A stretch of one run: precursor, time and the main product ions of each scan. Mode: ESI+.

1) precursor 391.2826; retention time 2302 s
MAJOR [>33%]:
112.9417, 148.9824, 261.1904, 279.1153, 373.2446
MODERATE [8-33%]:
167.0061, 205.1668, 281.2755, 305.1829, 335.3563

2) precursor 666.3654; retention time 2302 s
MAJOR [>33%]:
509.1842, 621.3089
MODERATE [8-33%]:
335.1759, 453.1216, 565.2457
MINOR [<8%]:
223.0514, 271.2051, 279.1132, 433.1523

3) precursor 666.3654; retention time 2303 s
MAJOR [>33%]:
621.2991
MODERATE [8-33%]:
341.3575, 398.2880, 565.2493, 577.9134, 589.5741, 608.3078, 610.0577, 611.0828, 648.3793

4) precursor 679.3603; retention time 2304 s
MAJOR [>33%]:
410.2897, 469.2070, 551.5836, 556.3118, 595.6528, 617.5106, 618.7140, 633.4605, 636.4500, 660.7252

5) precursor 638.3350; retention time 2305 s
MAJOR [>33%]:
582.2447
MODERATE [8-33%]:
393.0866, 394.0875, 526.1817, 581.2391
MINOR [<8%]:
337.0211, 470.1226, 525.1778

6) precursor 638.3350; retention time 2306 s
MAJOR [>33%]:
582.1999
MODERATE [8-33%]:
620.5870

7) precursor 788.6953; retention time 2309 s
MAJOR [>33%]:
435.4095, 647.5958, 770.5511
MODERATE [8-33%]:
184.0707, 397.2397, 603.5516, 664.6274, 690.6676, 730.6752, 745.4833

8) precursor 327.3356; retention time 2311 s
MAJOR [>33%]:
98.9840, 233.0357
MODERATE [8-33%]:
153.0696, 174.9917, 229.1009, 251.0466
MINOR [<8%]:
152.0624, 164.9191, 171.0785, 234.0398

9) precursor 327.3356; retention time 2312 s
MAJOR [>33%]:
251.0103, 309.2426
MODERATE [8-33%]:
267.0148, 281.2221
MINOR [<8%]:
174.9780, 227.1279, 239.2059, 252.9670, 255.1510, 310.0864

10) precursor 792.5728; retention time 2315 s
MAJOR [>33%]:
774.5343
MODERATE [8-33%]:
183.9413, 758.6036
MINOR [<8%]:
650.2786, 651.5121, 694.6193, 760.6510

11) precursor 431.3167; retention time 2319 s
MAJOR [>33%]:
348.2306, 414.2666
MODERATE [8-33%]:
170.0312, 206.0097, 318.8815, 320.8862

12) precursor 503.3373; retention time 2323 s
MAJOR [>33%]:
247.0130, 265.0414, 420.2025, 485.3358
MODERATE [8-33%]:
163.9816, 181.9219, 247.9942, 471.2680, 486.3210
MINOR [<8%]:
364.3034

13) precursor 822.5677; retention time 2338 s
MAJOR [>33%]:
804.5481
MODERATE [8-33%]:
681.5402, 763.5397, 779.4919
MINOR [<8%]:
184.0462, 699.5109

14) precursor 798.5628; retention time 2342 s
MAJOR [>33%]:
184.0729, 615.4944
MODERATE [8-33%]:
146.9815, 739.4864

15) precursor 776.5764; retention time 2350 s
MAJOR [>33%]:
183.9960, 758.5619
MINOR [<8%]:
185.0481, 593.5944, 635.6147, 759.6763

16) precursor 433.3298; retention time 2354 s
MAJOR [>33%]:
98.9840
MODERATE [8-33%]:
208.9524, 210.9495
MINOR [<8%]:
320.9180, 322.9151, 350.2415, 416.2882

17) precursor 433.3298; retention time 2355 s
MAJOR [>33%]:
320.8756, 322.8667
MODERATE [8-33%]:
208.8658, 210.8670, 318.8944, 416.3197
MINOR [<8%]:
127.1067, 275.0870, 293.2093, 307.1353

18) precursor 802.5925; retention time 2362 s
MAJOR [>33%]:
784.5793
MODERATE [8-33%]:
661.5381, 759.4635, 802.5820

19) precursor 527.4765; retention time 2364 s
MAJOR [>33%]:
482.3491, 509.3246, 510.3937
MODERATE [8-33%]:
386.3788, 441.9246, 464.4884, 469.3915, 471.1437, 481.5081, 518.9617

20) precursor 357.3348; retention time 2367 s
MAJOR [>33%]:
268.9655, 339.2675, 340.2256
MODERATE [8-33%]:
209.0704, 282.2054, 285.3480, 297.2658, 311.3066, 312.1815, 315.1877

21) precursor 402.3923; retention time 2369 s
MAJOR [>33%]:
118.0413, 135.0390, 283.2624, 384.3321
MODERATE [8-33%]:
109.1005, 179.1335, 329.2469, 330.2473, 366.3210, 398.0542

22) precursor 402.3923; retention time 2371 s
MAJOR [>33%]:
234.1223, 254.2033, 283.2415, 316.9194, 360.3431, 384.3430
MODERATE [8-33%]:
257.2657, 301.2004, 302.2841, 304.8666

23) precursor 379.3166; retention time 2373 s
MAJOR [>33%]:
361.4021, 362.2801
MODERATE [8-33%]:
138.0327, 145.1800, 172.8016, 265.1709, 281.0164, 335.2101, 343.1672, 351.4159

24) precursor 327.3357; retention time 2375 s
MAJOR [>33%]:
251.0451
MODERATE [8-33%]:
175.0375, 267.2454, 281.2018, 309.1655
MINOR [<8%]:
253.2271, 255.2672, 268.2558

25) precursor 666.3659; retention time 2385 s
MAJOR [>33%]:
621.2851, 648.3936
MODERATE [8-33%]:
169.9447, 225.0163, 325.2635, 382.0401, 477.2967, 580.9453, 637.2560, 652.9536

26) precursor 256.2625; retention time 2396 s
MAJOR [>33%]:
102.1383, 238.2370, 239.1930
MODERATE [8-33%]:
57.0852, 81.0787, 97.1091, 110.1355, 144.1038, 186.1184, 198.0852

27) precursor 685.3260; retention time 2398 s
MAJOR [>33%]:
341.0027, 401.3585, 430.0436, 553.5218, 628.2014, 639.9410, 667.7065
MODERATE [8-33%]:
403.1556, 533.8875, 666.7485

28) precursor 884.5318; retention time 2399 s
MAJOR [>33%]:
699.5630
MODERATE [8-33%]:
624.6166, 697.5913, 698.5522, 797.4692, 866.5231
MINOR [<8%]:
786.6329

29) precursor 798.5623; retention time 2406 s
MAJOR [>33%]:
183.9360, 739.4980, 780.5287
MINOR [<8%]:
544.3312

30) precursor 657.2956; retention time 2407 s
MAJOR [>33%]:
204.0130, 238.0940, 274.2167, 283.2820, 292.0041, 366.0933, 372.1901, 483.4430, 555.1364, 639.6187

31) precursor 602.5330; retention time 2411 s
MAJOR [>33%]:
366.3728, 539.5056, 544.4523, 584.5476
MODERATE [8-33%]:
266.1928, 283.2708, 321.2896, 338.0900, 456.4517, 545.4257

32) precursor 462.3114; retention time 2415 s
MAJOR [>33%]:
254.1555, 256.2147, 444.2630
MODERATE [8-33%]:
206.9829, 219.9936
MINOR [<8%]:
179.0038, 236.1789, 445.2348

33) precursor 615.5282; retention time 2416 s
MAJOR [>33%]:
279.0961, 297.2131, 345.1956, 395.7232, 461.2155, 483.2006, 517.3237, 559.4805, 597.1976, 598.7579

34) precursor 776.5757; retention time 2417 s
MAJOR [>33%]:
758.6095
MODERATE [8-33%]:
184.0245
MINOR [<8%]:
733.4972

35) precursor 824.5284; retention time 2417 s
MAJOR [>33%]:
184.0728
MODERATE [8-33%]:
185.0766, 294.3145, 392.2915, 641.5092

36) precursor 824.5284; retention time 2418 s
MAJOR [>33%]:
806.5913
MODERATE [8-33%]:
183.9452, 392.2932, 683.6669, 765.5906, 781.3833
MINOR [<8%]:
482.3398, 568.3138, 788.5684

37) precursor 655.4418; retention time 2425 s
MAJOR [>33%]:
263.1144, 469.3541, 480.1099, 563.7259, 570.1704, 595.2757, 596.3510, 597.0016, 599.3921, 637.2706

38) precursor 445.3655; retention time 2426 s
MAJOR [>33%]:
289.2105, 307.2619, 362.2324, 409.3577, 427.3243, 428.2750, 445.3620
MODERATE [8-33%]:
139.0775, 219.0462, 221.0330

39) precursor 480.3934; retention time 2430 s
MAJOR [>33%]:
174.1483
MODERATE [8-33%]:
128.9536, 196.1301, 339.2848
MINOR [<8%]:
267.0240, 307.1871

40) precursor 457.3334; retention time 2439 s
MAJOR [>33%]:
374.2255, 440.2794, 457.3280
MODERATE [8-33%]:
205.9856, 441.3438
MINOR [<8%]:
170.0808, 252.2687, 254.2997, 325.2870, 375.1066

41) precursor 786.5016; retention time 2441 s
MAJOR [>33%]:
768.5054
MODERATE [8-33%]:
645.5798, 743.4822
MINOR [<8%]:
568.4292, 662.5704, 725.6091

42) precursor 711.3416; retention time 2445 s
MAJOR [>33%]:
364.3551, 371.1067, 493.2590, 529.4664, 530.6904, 531.7096, 626.7407, 692.4875, 693.9359, 701.4716

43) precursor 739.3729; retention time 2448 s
MAJOR [>33%]:
597.6042, 598.5917
MODERATE [8-33%]:
284.2669, 375.2527, 614.5757, 615.3455, 720.4105, 722.4800
MINOR [<8%]:
470.4084, 675.6394

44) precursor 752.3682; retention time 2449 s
MAJOR [>33%]:
184.0728
MODERATE [8-33%]:
185.0764

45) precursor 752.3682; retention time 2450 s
MAJOR [>33%]:
184.0569, 610.5072, 611.6378, 653.6157, 733.6450
MODERATE [8-33%]:
359.9644, 392.2494, 609.6232, 654.7559, 734.6763

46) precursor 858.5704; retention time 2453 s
MAJOR [>33%]:
207.9975
MODERATE [8-33%]:
120.9658, 184.0728, 651.5356, 673.5161
MINOR [<8%]:
95.0853

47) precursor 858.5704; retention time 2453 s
MAJOR [>33%]:
673.6173
MODERATE [8-33%]:
208.0036, 651.6978, 760.6392, 771.5315, 840.3967, 858.5713
MINOR [<8%]:
773.4313, 799.7054

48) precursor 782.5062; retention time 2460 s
MAJOR [>33%]:
219.1737, 260.1637
MODERATE [8-33%]:
184.0728, 303.1694, 346.1751

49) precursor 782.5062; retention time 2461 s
MAJOR [>33%]:
564.3232
MODERATE [8-33%]:
260.0963, 346.1895, 641.5764, 764.7106, 782.5168
MINOR [<8%]:
219.2024, 303.2402, 723.4728

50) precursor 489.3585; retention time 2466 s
MAJOR [>33%]:
350.3253, 471.3608, 472.3432
MODERATE [8-33%]:
388.3553, 406.2930, 489.3595
MINOR [<8%]:
208.0085, 473.3491

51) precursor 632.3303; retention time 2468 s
MAJOR [>33%]:
163.1280, 576.2065
MODERATE [8-33%]:
273.2285, 328.3668, 347.3367, 498.2298, 520.2812, 561.2358, 586.3927
MINOR [<8%]:
464.2040

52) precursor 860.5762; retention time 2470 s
MAJOR [>33%]:
675.4656, 773.5513, 817.3256
MODERATE [8-33%]:
511.2952, 653.7301, 719.5981, 762.4635, 801.4686, 842.5095, 843.6361

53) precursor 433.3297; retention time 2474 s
MAJOR [>33%]:
127.0258, 141.1391, 275.0110, 289.0436
MODERATE [8-33%]:
85.0806, 149.0417, 293.1850, 307.1578, 320.8630, 322.9495

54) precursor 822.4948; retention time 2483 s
MAJOR [>33%]:
184.0730
MODERATE [8-33%]:
368.1573, 586.3243, 822.4996
MINOR [<8%]:
219.1739, 294.3150, 386.1677, 604.3339

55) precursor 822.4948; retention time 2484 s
MAJOR [>33%]:
586.3331, 604.3367, 766.4457, 804.5824
MODERATE [8-33%]:
184.0133, 368.1203, 382.2079, 386.0998, 681.4976, 779.5896

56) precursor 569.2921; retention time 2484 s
MAJOR [>33%]:
457.1680
MODERATE [8-33%]:
401.1057, 513.2301

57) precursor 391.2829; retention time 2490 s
MAJOR [>33%]:
279.2516, 294.3561, 317.3403, 325.3194, 373.3598
MODERATE [8-33%]:
261.1317, 329.3020, 330.8918, 332.3851, 388.2006

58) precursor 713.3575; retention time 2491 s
MAJOR [>33%]:
576.7034, 589.5520, 615.6647, 669.4518, 694.8925
MODERATE [8-33%]:
434.4395, 508.4552, 638.9395, 649.6503, 695.7122

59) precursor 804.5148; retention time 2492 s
MAJOR [>33%]:
663.4731
MODERATE [8-33%]:
761.6033, 786.6478
MINOR [<8%]:
619.5747

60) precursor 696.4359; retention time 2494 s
MAJOR [>33%]:
595.3029, 651.4360, 696.4404
MODERATE [8-33%]:
653.6450, 659.3506
MINOR [<8%]:
287.1489, 414.3120, 507.4593, 566.4275, 678.3112

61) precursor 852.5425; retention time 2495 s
MAJOR [>33%]:
667.5963, 834.6366
MODERATE [8-33%]:
747.5536, 754.6567, 765.5022
MINOR [<8%]:
341.3012, 711.5133, 793.6818, 809.4857, 835.5272

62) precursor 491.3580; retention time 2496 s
MAJOR [>33%]:
473.3625, 474.3399
MODERATE [8-33%]:
350.3135, 351.3642, 390.3052, 408.2784, 472.3826
MINOR [<8%]:
208.0068, 210.0407, 407.3006

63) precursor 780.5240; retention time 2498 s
MAJOR [>33%]:
639.5446
MODERATE [8-33%]:
184.0002, 737.4210, 762.5930
MINOR [<8%]:
339.3008, 641.0245, 717.6041, 719.6079

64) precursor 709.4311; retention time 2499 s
MAJOR [>33%]:
313.1718, 451.2931, 528.5838, 611.7845, 615.0941, 629.6639, 652.3208, 682.4832, 690.8458, 691.6354

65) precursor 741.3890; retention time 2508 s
MAJOR [>33%]:
681.5576
MODERATE [8-33%]:
599.5852, 617.6248, 642.6195, 643.7126, 659.3295, 677.5481, 680.4979, 722.5178, 723.4738

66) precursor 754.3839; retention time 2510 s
MAJOR [>33%]:
655.6639, 694.6421, 735.6898
MODERATE [8-33%]:
417.2931, 424.4518, 439.9322, 612.7792, 633.5981, 695.7108, 711.7395

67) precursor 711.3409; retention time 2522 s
MAJOR [>33%]:
265.2262, 530.5382, 587.1747, 607.0934, 612.6129, 613.6468, 668.4338, 692.6947
MODERATE [8-33%]:
283.0433, 585.7039

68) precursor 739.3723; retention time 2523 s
MAJOR [>33%]:
375.2070, 561.5796, 594.8236, 597.5216, 615.6411, 618.5908, 650.3467, 695.3358, 720.6410, 721.6418

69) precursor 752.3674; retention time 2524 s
MAJOR [>33%]:
184.0403, 392.7189, 497.4350, 577.4037, 693.5248, 721.7639, 733.4286, 734.5929
MODERATE [8-33%]:
654.4678, 719.4570

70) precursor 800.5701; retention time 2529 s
MAJOR [>33%]:
757.4536, 782.5831
MODERATE [8-33%]:
184.0248, 741.6320
MINOR [<8%]:
659.6453, 677.5089

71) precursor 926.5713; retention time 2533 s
MAJOR [>33%]:
509.2029, 511.2171, 839.4557
MODERATE [8-33%]:
124.9371, 142.9476, 184.0718, 283.0192, 286.9885, 666.5128
MINOR [<8%]:
510.2035

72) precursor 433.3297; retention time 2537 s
MAJOR [>33%]:
127.0446, 141.0781, 275.0815, 289.0809, 320.9241, 322.9274
MODERATE [8-33%]:
149.0329, 293.2505, 415.4857
MINOR [<8%]:
307.1646

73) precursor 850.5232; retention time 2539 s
MAJOR [>33%]:
665.5168
MODERATE [8-33%]:
832.5812
MINOR [<8%]:
341.2752, 526.3254, 763.5002

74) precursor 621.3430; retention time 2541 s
MAJOR [>33%]:
415.1553, 621.3421
MODERATE [8-33%]:
224.9705, 238.9834, 337.1385, 565.3290
MINOR [<8%]:
229.0308, 281.0940, 351.2509, 433.2325

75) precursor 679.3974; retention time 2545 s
MAJOR [>33%]:
621.3446
MODERATE [8-33%]:
184.0724, 340.0073
MINOR [<8%]:
129.8596, 415.1794, 547.4592, 622.4413, 628.4395

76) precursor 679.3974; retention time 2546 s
MAJOR [>33%]:
322.3600, 339.8587, 366.1772, 367.3425, 483.4072, 661.2178, 662.2382
MODERATE [8-33%]:
321.1134, 621.3488, 660.6169

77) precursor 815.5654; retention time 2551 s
MAJOR [>33%]:
674.6346, 691.5660, 717.4001, 728.3201, 756.6779, 797.4609
MODERATE [8-33%]:
465.1964, 509.4341, 621.4208, 772.5442

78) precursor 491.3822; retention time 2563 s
MAJOR [>33%]:
95.8936, 155.0502, 213.0885, 340.9695, 348.2413, 364.7302, 408.2823, 473.3453, 474.3239

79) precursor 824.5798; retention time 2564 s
MAJOR [>33%]:
184.0141, 806.5543
MODERATE [8-33%]:
683.6508, 765.5085
MINOR [<8%]:
641.5953, 665.6313

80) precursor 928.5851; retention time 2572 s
MAJOR [>33%]:
286.9272, 623.5297
MINOR [<8%]:
287.9017, 663.6411, 664.4736, 883.5150

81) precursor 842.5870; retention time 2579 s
MAJOR [>33%]:
824.5583
MODERATE [8-33%]:
184.0312, 524.3914, 622.4178, 783.4413

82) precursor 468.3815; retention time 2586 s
MAJOR [>33%]:
309.1838, 311.1996, 329.1716, 365.2468
MODERATE [8-33%]:
253.1214, 255.1375, 351.2323, 367.2618, 468.3863
MINOR [<8%]:
133.0843

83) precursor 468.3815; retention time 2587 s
MAJOR [>33%]:
309.2229, 329.1623, 365.2480, 367.1805
MODERATE [8-33%]:
311.2000, 423.4749, 450.5051, 452.4343
MINOR [<8%]:
422.7652, 451.4227

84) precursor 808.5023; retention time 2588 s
MAJOR [>33%]:
623.5233, 667.5446
MODERATE [8-33%]:
183.9640, 666.5641
MINOR [<8%]:
665.6526, 790.5742

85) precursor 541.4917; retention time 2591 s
MAJOR [>33%]:
201.0535, 438.2095, 496.5812, 523.4628, 524.4240
MODERATE [8-33%]:
271.1781, 319.2996, 409.3305, 421.4702, 509.4614

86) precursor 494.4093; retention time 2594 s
MAJOR [>33%]:
443.7264, 449.5178, 476.5551
MODERATE [8-33%]:
240.0796, 395.4609, 424.4625, 434.3035, 434.9686, 437.2401, 438.2084

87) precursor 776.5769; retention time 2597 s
MAJOR [>33%]:
183.9959, 522.3638, 758.5898
MODERATE [8-33%]:
504.3632
MINOR [<8%]:
496.4519, 678.6638, 717.5146, 759.4432

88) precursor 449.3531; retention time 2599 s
MAJOR [>33%]:
141.0857, 142.0861, 290.0934, 291.1784, 308.0993, 309.1164, 431.3297
MODERATE [8-33%]:
85.1146, 289.2089, 432.2329

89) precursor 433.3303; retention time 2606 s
MAJOR [>33%]:
98.9840, 350.2411, 416.2885
MODERATE [8-33%]:
149.0230, 170.0958, 208.0695, 208.9525, 210.9495
MINOR [<8%]:
292.2996, 320.9184

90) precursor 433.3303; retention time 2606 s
MAJOR [>33%]:
320.8784, 322.8821, 350.2212, 416.2965
MODERATE [8-33%]:
170.0628, 208.1166, 208.9344, 210.8589, 275.0934, 318.8977

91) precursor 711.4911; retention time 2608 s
MAJOR [>33%]:
262.2520, 263.2554, 264.2579
MODERATE [8-33%]:
119.0853, 280.2624, 281.2652
MINOR [<8%]:
250.2521, 251.2547, 347.2567, 548.5292

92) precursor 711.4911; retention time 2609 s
MAJOR [>33%]:
263.2181, 264.2332, 529.3192, 530.6228, 531.4979, 548.5778
MODERATE [8-33%]:
457.3690, 532.6069, 549.6473, 694.6664

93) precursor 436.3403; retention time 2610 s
MAJOR [>33%]:
98.9840, 154.1223, 171.1485
MODERATE [8-33%]:
149.0228, 155.1256, 172.1523, 210.9497
MINOR [<8%]:
212.9464, 251.0450, 324.2313

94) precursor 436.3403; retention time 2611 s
MAJOR [>33%]:
391.3620
MODERATE [8-33%]:
322.9950, 323.9512, 418.4345, 419.4290
MINOR [<8%]:
154.0656, 171.2185, 324.9387

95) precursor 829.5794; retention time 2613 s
MAJOR [>33%]:
184.0729, 219.1738
MODERATE [8-33%]:
688.5009
MINOR [<8%]:
185.0768

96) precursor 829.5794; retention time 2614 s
MAJOR [>33%]:
219.0383
MODERATE [8-33%]:
688.6819, 749.7592, 786.6245, 811.5964
MINOR [<8%]:
203.1295, 770.5264

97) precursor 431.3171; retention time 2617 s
MAJOR [>33%]:
348.2109, 414.2977, 431.3145
MODERATE [8-33%]:
170.0827, 206.0162
MINOR [<8%]:
320.9859, 415.2632

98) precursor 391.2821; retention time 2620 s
MAJOR [>33%]:
148.9535, 278.9484
MODERATE [8-33%]:
195.1905, 239.1220, 282.2891, 301.3006, 316.9088, 345.3627
MINOR [<8%]:
167.1249, 349.1198

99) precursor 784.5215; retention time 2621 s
MAJOR [>33%]:
184.0730
MODERATE [8-33%]:
219.1741, 220.1771, 686.4257
MINOR [<8%]:
203.1425

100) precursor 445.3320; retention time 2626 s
MAJOR [>33%]:
362.2456, 428.3922
MODERATE [8-33%]:
206.0369, 240.2663, 306.3134, 363.6613
MINOR [<8%]:
170.0718, 204.1513

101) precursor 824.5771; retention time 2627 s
MAJOR [>33%]:
303.0681, 630.6492, 639.6234, 806.6223
MODERATE [8-33%]:
183.9546, 700.6624, 765.1210, 790.5709, 792.6022, 808.0789

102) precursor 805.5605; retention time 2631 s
MAJOR [>33%]:
152.0061, 219.1735, 241.1554, 370.1723, 588.3389

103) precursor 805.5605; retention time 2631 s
MAJOR [>33%]:
370.1458, 588.3750
MINOR [<8%]:
241.1810

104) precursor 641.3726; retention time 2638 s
MAJOR [>33%]:
195.0047, 341.2761, 578.6214, 623.3578
MODERATE [8-33%]:
283.2047, 365.3816, 395.4710, 558.4396, 585.3448, 596.5834

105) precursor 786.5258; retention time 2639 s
MAJOR [>33%]:
183.9370, 768.5542
MODERATE [8-33%]:
214.1687, 243.2411, 335.1669, 420.1930, 574.5748, 730.5769, 743.4874, 752.2517

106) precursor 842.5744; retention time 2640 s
MAJOR [>33%]:
184.1012, 506.3532, 622.4194, 662.5399, 670.8536, 824.6949
MODERATE [8-33%]:
623.7472, 644.8843, 657.6434, 685.4741

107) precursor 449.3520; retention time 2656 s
MAJOR [>33%]:
141.1732, 142.0872, 290.2762, 291.2133, 308.2492, 309.1987
MODERATE [8-33%]:
289.2450, 351.2246, 431.4213, 432.4366

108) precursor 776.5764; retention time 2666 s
MAJOR [>33%]:
183.9898, 758.6022
MODERATE [8-33%]:
496.4454, 634.2646, 678.7238
MINOR [<8%]:
385.2771, 463.3549, 508.7662, 635.5884, 748.2544

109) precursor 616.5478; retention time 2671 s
MAJOR [>33%]:
264.2508, 598.5846, 599.4521
MODERATE [8-33%]:
319.2623, 325.3010, 460.4893, 476.1765
MINOR [<8%]:
456.4387, 553.5112, 559.3714

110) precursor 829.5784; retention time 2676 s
MAJOR [>33%]:
219.1134, 769.4399, 811.8762
MODERATE [8-33%]:
184.0627, 367.2433, 611.3956, 645.5483, 731.4248, 742.6455, 771.4058

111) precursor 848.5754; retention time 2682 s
MAJOR [>33%]:
830.6721
MODERATE [8-33%]:
789.5736
MINOR [<8%]:
184.0497, 522.3403, 534.4138, 652.3835, 663.4042, 750.1873, 805.6833, 816.8433

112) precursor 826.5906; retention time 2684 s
MAJOR [>33%]:
808.5651
MODERATE [8-33%]:
306.1111, 359.2565, 685.3689, 686.1875, 739.4877, 742.8257, 747.7769, 765.3566, 783.5533

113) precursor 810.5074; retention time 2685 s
MAJOR [>33%]:
184.0788
MODERATE [8-33%]:
184.9212, 389.1324, 526.8502, 625.6111, 712.4752
MINOR [<8%]:
330.0975, 624.3281, 630.7652, 792.7240

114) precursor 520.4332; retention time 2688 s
MAJOR [>33%]:
478.5164, 502.5332, 503.3677
MODERATE [8-33%]:
302.9420, 395.0108, 418.4061, 448.4402, 463.6761, 475.4498, 477.4876

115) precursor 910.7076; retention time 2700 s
MAJOR [>33%]:
648.6201, 649.5112, 650.6520, 725.6426
MODERATE [8-33%]:
283.0542, 283.9899, 626.8231, 724.6248, 892.6469
MINOR [<8%]:
628.6137

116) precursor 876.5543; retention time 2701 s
MAJOR [>33%]:
598.4327, 653.7968, 687.5154, 691.4937, 858.6205
MODERATE [8-33%]:
468.2597, 622.0359, 690.4442, 777.7528, 863.1488

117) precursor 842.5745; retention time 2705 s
MAJOR [>33%]:
509.1057, 657.5978, 701.6470, 733.4031, 785.6017, 787.3969, 824.6208
MODERATE [8-33%]:
403.2979, 730.5620, 760.5931

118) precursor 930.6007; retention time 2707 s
MAJOR [>33%]:
286.9021, 625.4976
MODERATE [8-33%]:
287.9130
MINOR [<8%]:
626.3065, 843.5520

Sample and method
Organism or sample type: Mus musculus
Mass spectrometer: LTQ Orbitrap Velos
Run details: method: LC-MS/MS lipidomics, positive mode, C18 150 mm; treatment: West Nile virus E218A mutant; strain: C57BL/6J; extract: MPLEx chloroform/methanol, lipid phase; material: brain cortex; time: 6 days
Dataset: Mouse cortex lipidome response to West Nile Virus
